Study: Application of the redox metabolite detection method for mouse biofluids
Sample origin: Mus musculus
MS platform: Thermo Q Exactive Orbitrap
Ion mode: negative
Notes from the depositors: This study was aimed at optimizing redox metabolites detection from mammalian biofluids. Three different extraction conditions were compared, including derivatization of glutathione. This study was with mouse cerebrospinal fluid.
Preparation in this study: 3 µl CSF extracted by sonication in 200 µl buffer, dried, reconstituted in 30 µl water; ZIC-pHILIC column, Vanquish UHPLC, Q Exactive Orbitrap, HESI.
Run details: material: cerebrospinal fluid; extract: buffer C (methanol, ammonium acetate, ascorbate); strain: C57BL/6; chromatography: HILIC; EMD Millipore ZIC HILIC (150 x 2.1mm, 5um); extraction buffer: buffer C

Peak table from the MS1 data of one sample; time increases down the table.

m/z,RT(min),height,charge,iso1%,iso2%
394.016,8.95,8.5e4,-,-,-
297.153,8.95,8.3e4,-,-,-
386.113,8.95,7.5e4,-,-,-
261.150,9.00,1.5e5,-,-,-
349.042,9.00,1.3e5,-,-,-
369.057,9.00,1.3e5,-,-,-
543.060,9.02,3.2e4,-,-,-
433.006,9.02,2.5e4,-,-,-
392.052,9.03,1.4e5,-,-,-
254.006,9.03,1.4e5,-,-,-
359.020,9.03,1.3e5,-,-,-
550.060,9.05,1.3e5,1,14,-
520.036,9.08,1.7e5,-,-,-
381.025,9.10,1.7e5,-,-,-
522.088,9.10,1.7e5,-,-,-
346.056,9.12,4.5e4,-,-,-
436.024,9.12,2.5e4,-,-,-
375.015,9.13,1.7e5,-,-,-
359.024,9.14,3.1e4,-,-,-
566.040,9.15,1.8e5,-,-,-
351.075,9.19,3.1e4,-,-,-
351.086,9.19,2.3e4,-,-,-
452.980,9.19,1.9e4,-,-,-
397.110,9.22,1.9e4,-,-,-
365.037,9.22,1.8e5,-,-,-
536.077,9.22,1.5e5,-,-,-
438.020,9.22,1.4e5,-,-,-
533.059,9.24,4.8e4,-,-,-
441.181,9.25,1.8e5,-,-,-
251.052,9.25,1.8e5,-,-,-
391.032,9.25,1.7e5,-,-,-
376.006,9.25,1.6e5,-,-,-
138.020,9.25,1.6e5,-,-,-
241.217,9.27,1.5e5,-,-,-
228.205,9.27,1.4e5,-,-,-
374.053,9.27,1.3e5,-,-,-
373.028,9.27,1.1e5,-,-,-
261.150,9.30,1.3e5,-,-,-
469.211,9.30,1.1e5,-,-,-
392.052,9.30,9.3e4,-,-,-
347.044,9.30,9.0e4,-,-,-
361.100,9.32,1.3e5,-,-,-
349.042,9.32,1.2e5,-,-,-
362.051,9.32,8.3e4,-,-,-
570.046,9.32,8.1e4,-,-,-
601.019,9.32,7.9e4,-,-,-
587.027,9.32,7.4e4,-,-,-
348.057,9.32,7.0e4,-,-,-
564.030,9.32,6.6e4,-,-,-
459.087,9.34,2.3e4,-,-,-
154.015,9.35,1.0e5,-,-,-
231.062,9.35,8.4e4,-,-,-
269.249,9.35,8.0e4,-,-,-
298.046,9.35,7.8e4,-,-,-
326.188,9.35,6.9e4,-,-,-
305.052,9.35,6.9e4,-,-,-
228.996,9.35,5.9e4,-,-,-
151.040,9.37,1.8e5,-,-,-
80.965,9.37,1.6e5,-,-,-
369.057,9.37,1.1e5,-,-,-
392.065,9.37,7.7e4,-,-,-
515.116,9.37,7.4e4,-,-,-
265.083,9.37,6.8e4,-,-,-
579.040,9.37,5.3e4,-,-,-
338.093,9.37,4.1e4,-,-,-
305.213,9.37,4.0e4,-,-,-
278.998,9.39,1.6e5,-,-,-
251.052,9.40,1.8e5,-,-,-
95.980,9.40,1.7e5,-,-,-
394.965,9.40,1.5e5,-,-,-
170.010,9.40,8.6e4,-,-,-
533.058,9.40,6.8e4,-,-,-
278.002,9.40,6.3e4,-,-,-
339.057,9.40,5.0e4,-,-,-
293.052,9.40,4.1e4,-,-,-
387.067,9.40,4.0e4,-,-,-
254.221,9.40,3.8e4,-,-,-
409.009,9.40,3.0e4,-,-,-
96.977,9.42,1.2e5,-,-,-
371.066,9.42,6.5e4,1,11,-
389.003,9.42,5.1e4,-,-,-
312.172,9.42,4.4e4,-,-,-
323.062,9.42,4.4e4,-,-,-
373.028,9.42,4.3e4,-,-,-
343.076,9.42,3.2e4,-,-,-
299.052,9.42,2.9e4,-,-,-
362.084,9.42,2.7e4,-,-,-
391.011,9.42,2.6e4,-,-,-
535.102,9.42,2.3e4,-,-,-
587.049,9.44,9.7e4,1,22,-
157.087,9.45,9.3e4,-,-,-
407.045,9.45,8.0e4,1,29,26
118.041,9.45,5.8e4,-,-,-
189.004,9.45,5.5e4,-,-,-
284.268,9.45,4.6e4,-,-,-
99.045,9.45,4.6e4,-,-,-
299.044,9.45,3.7e4,-,-,-
242.221,9.45,3.5e4,-,-,-
364.100,9.45,2.9e4,-,-,-
239.202,9.45,2.7e4,-,-,-
297.244,9.45,2.2e4,-,-,-
322.050,9.45,2.2e4,-,-,-
273.006,9.45,2.1e4,-,-,-
370.060,9.45,2.0e4,-,-,-
327.034,9.47,1.8e5,1,14,-
112.988,9.47,1.7e5,-,-,-
228.997,9.47,8.7e4,-,-,-
277.057,9.47,7.3e4,-,-,-
297.153,9.47,6.4e4,-,-,-
504.091,9.47,5.7e4,-,-,-
341.109,9.47,5.1e4,-,-,-
169.124,9.47,4.2e4,-,-,-
255.062,9.47,3.8e4,-,-,-
208.046,9.47,3.8e4,-,-,-
93.018,9.47,3.5e4,-,-,-
363.038,9.47,3.5e4,-,-,-
112.004,9.47,3.3e4,-,-,-
603.043,9.47,3.0e4,-,-,-
542.067,9.47,2.9e4,-,-,-
223.134,9.47,2.7e4,-,-,-
309.174,9.47,2.7e4,-,-,-
223.077,9.47,2.7e4,-,-,-
581.031,9.47,2.7e4,-,-,-
252.056,9.47,2.5e4,-,-,-
471.025,9.47,2.4e4,-,-,-
427.011,9.47,2.2e4,-,-,-
593.036,9.47,2.1e4,-,-,-
301.068,9.47,2.1e4,-,-,-
395.009,9.47,2.1e4,-,-,-
319.048,9.47,1.9e4,-,-,-
357.027,9.49,2.4e4,-,-,-
395.021,9.50,1.3e5,1,15,-
228.205,9.50,5.1e4,-,-,-
345.044,9.50,4.2e4,-,-,-
350.995,9.50,3.7e4,-,-,-
117.056,9.50,3.4e4,-,-,-
163.113,9.50,3.3e4,-,-,-
111.020,9.50,3.3e4,-,-,-
520.085,9.50,3.3e4,-,-,-
403.100,9.50,2.7e4,-,-,-
247.046,9.50,2.5e4,-,-,-
356.976,9.50,2.4e4,-,-,-
309.022,9.50,1.9e4,-,-,-
321.047,9.52,9.5e4,-,-,-
96.985,9.52,4.2e4,-,-,-
526.073,9.52,3.5e4,-,-,-
272.089,9.52,3.4e4,-,-,-
292.068,9.52,3.3e4,-,-,-
533.059,9.52,3.1e4,-,-,-
173.082,9.52,3.0e4,-,-,-
265.020,9.52,2.5e4,-,-,-
410.986,9.52,2.4e4,-,-,-
111.045,9.52,2.0e4,-,-,-
371.024,9.52,1.9e4,-,-,-
332.063,9.54,5.0e4,-,-,-
71.014,9.55,1.7e5,-,-,-
388.050,9.55,3.7e4,-,-,-
155.071,9.55,3.5e4,-,-,-
179.989,9.55,3.2e4,-,-,-
234.158,9.55,2.7e4,-,-,-
132.868,9.55,2.5e4,-,-,-
232.983,9.55,2.5e4,-,-,-
225.186,9.55,2.4e4,-,-,-
141.019,9.55,2.1e4,-,-,-
328.059,9.57,1.1e5,-,-,-
135.945,9.57,6.2e4,-,-,-
172.143,9.57,4.2e4,-,-,-
166.040,9.57,3.8e4,-,-,-
159.066,9.57,3.3e4,-,-,-
231.051,9.57,3.2e4,-,-,-
92.025,9.57,2.6e4,-,-,-
221.182,9.57,2.1e4,-,-,-
152.535,9.60,7.9e4,-,-,-
194.991,9.60,4.7e4,-,-,-
119.050,9.60,4.6e4,-,-,-
175.087,9.60,4.3e4,-,-,-
125.024,9.60,2.8e4,-,-,-
201.113,9.60,2.5e4,-,-,-
134.048,9.60,2.4e4,-,-,-
276.992,9.60,2.4e4,-,-,-
188.020,9.60,2.1e4,-,-,-
327.047,9.62,9.5e4,-,-,-
123.902,9.62,7.5e4,-,-,-
150.043,9.62,5.0e4,-,-,-
267.233,9.62,4.0e4,-,-,-
226.996,9.62,3.8e4,-,-,-
113.061,9.62,3.5e4,-,-,-
165.997,9.62,2.6e4,-,-,-
157.014,9.62,2.5e4,-,-,-
114.936,9.62,2.5e4,-,-,-
123.009,9.62,2.2e4,-,-,-
213.143,9.62,2.1e4,-,-,-
280.207,9.62,2.0e4,-,-,-
166.066,9.62,1.9e4,-,-,-
98.967,9.65,4.6e4,-,-,-
151.051,9.65,3.5e4,-,-,-
140.978,9.65,3.5e4,-,-,-
156.030,9.65,2.7e4,-,-,-
109.029,9.65,2.2e4,-,-,-
225.099,9.67,6.5e4,-,-,-
